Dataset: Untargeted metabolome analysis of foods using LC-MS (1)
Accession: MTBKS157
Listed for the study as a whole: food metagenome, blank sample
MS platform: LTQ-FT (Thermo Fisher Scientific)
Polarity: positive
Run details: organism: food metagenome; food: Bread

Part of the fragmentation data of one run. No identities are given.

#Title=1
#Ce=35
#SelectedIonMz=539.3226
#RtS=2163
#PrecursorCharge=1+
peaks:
(204.1685,16%)
(247.2271,13%)
(248.2240,38%)
(275.1622,62%)
(319.2736,100%)
(346.2470,11%)
(360.3635,24%)
(375.3311,24%)
(393.3624,37%)
(465.3099,35%)
(479.4182,9%)
(521.2625,41%)
(522.5323,31%)
(527.5884,17%)
END

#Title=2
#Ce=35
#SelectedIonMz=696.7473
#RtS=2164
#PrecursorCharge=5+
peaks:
(642.2569,38%)
(647.8612,21%)
(664.7938,23%)
(678.7833,27%)
(681.7701,30%)
(770.0611,39%)
(780.3171,23%)
(799.5380,34%)
(802.1566,43%)
(806.5220,100%)
(822.3099,31%)
(823.0729,40%)
(888.5982,20%)
(1982.9601,29%)
END

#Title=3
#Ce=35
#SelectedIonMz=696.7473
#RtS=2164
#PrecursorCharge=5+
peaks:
(642.1617,32%)
(649.4159,30%)
(664.8598,30%)
(682.1481,24%)
(769.6299,24%)
(802.1540,31%)
(806.3229,55%)
(822.3870,35%)
(826.6243,21%)
(888.5415,20%)
(971.3350,25%)
(1985.3383,26%)
(1986.0417,28%)
(1990.2008,100%)
END

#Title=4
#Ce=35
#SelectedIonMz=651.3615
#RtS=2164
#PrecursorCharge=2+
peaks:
(247.1437,13%)
(612.3594,28%)
(622.1283,6%)
(623.4309,8%)
(628.3782,6%)
(630.2010,8%)
(631.0670,7%)
(633.1240,18%)
(634.4664,7%)
(637.6520,10%)
(639.6645,9%)
(690.3863,20%)
(761.2396,8%)
(1055.5758,100%)
END

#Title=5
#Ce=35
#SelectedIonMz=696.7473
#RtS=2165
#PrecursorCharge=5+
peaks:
(642.2958,34%)
(676.4296,26%)
(678.5555,33%)
(682.1385,36%)
(769.5840,40%)
(779.8977,26%)
(799.5862,24%)
(801.9870,60%)
(806.5367,100%)
(816.5991,25%)
(822.4252,53%)
(826.3638,23%)
(888.4846,26%)
(971.4001,33%)
END

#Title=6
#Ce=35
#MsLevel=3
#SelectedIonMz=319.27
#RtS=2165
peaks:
(155.0352,7%)
(191.0692,8%)
(248.1799,100%)
END

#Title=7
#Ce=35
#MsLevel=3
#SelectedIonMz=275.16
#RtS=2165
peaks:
(128.9648,5%)
(155.1848,2%)
(185.1853,2%)
(204.1691,100%)
(218.0398,3%)
END

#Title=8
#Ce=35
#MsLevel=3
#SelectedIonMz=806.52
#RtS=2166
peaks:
(640.9649,49%)
(642.2333,25%)
(642.8425,24%)
(650.3926,45%)
(730.0230,29%)
(747.0021,28%)
(757.9696,41%)
(764.5211,53%)
(772.8987,30%)
(778.8057,34%)
(782.4380,100%)
(789.8395,30%)
(797.0855,32%)
(797.8593,26%)
END

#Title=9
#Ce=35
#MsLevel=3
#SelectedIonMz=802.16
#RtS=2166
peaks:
(328.0948,21%)
(344.7969,13%)
(545.2897,75%)
(565.8948,60%)
(573.3347,51%)
(598.9280,47%)
(631.9192,23%)
(645.6093,33%)
(653.3126,27%)
(688.5446,60%)
(742.3333,12%)
(769.0860,17%)
(790.9410,100%)
END

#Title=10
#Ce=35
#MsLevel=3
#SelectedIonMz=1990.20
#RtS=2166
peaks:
(1828.2358,37%)
(1844.7620,46%)
(1878.6191,32%)
(1901.5676,32%)
(1922.8447,41%)
(1927.9197,40%)
(1939.6194,24%)
(1940.3364,27%)
(1943.1780,33%)
(1954.3613,27%)
(1957.0261,83%)
(1963.3713,52%)
(1965.3044,30%)
(1972.6833,100%)
END

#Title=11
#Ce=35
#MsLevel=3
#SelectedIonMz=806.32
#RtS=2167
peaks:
(581.1797,59%)
(601.4158,53%)
(610.6453,45%)
(632.2668,65%)
(633.4614,31%)
(636.3618,41%)
(640.7953,42%)
(641.9100,100%)
(642.7411,45%)
(647.9496,36%)
(768.8177,41%)
(782.7155,67%)
(795.8123,35%)
(797.5018,38%)
END

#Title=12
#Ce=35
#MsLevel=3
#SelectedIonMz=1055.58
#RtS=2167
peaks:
(426.1624,24%)
(616.2715,27%)
(705.5621,14%)
(726.2965,19%)
(729.3354,15%)
(770.4421,20%)
(851.8636,20%)
(883.7235,32%)
(906.6897,14%)
(909.8546,20%)
(1011.3995,51%)
(1019.3921,39%)
(1027.7781,22%)
(1037.6143,100%)
END
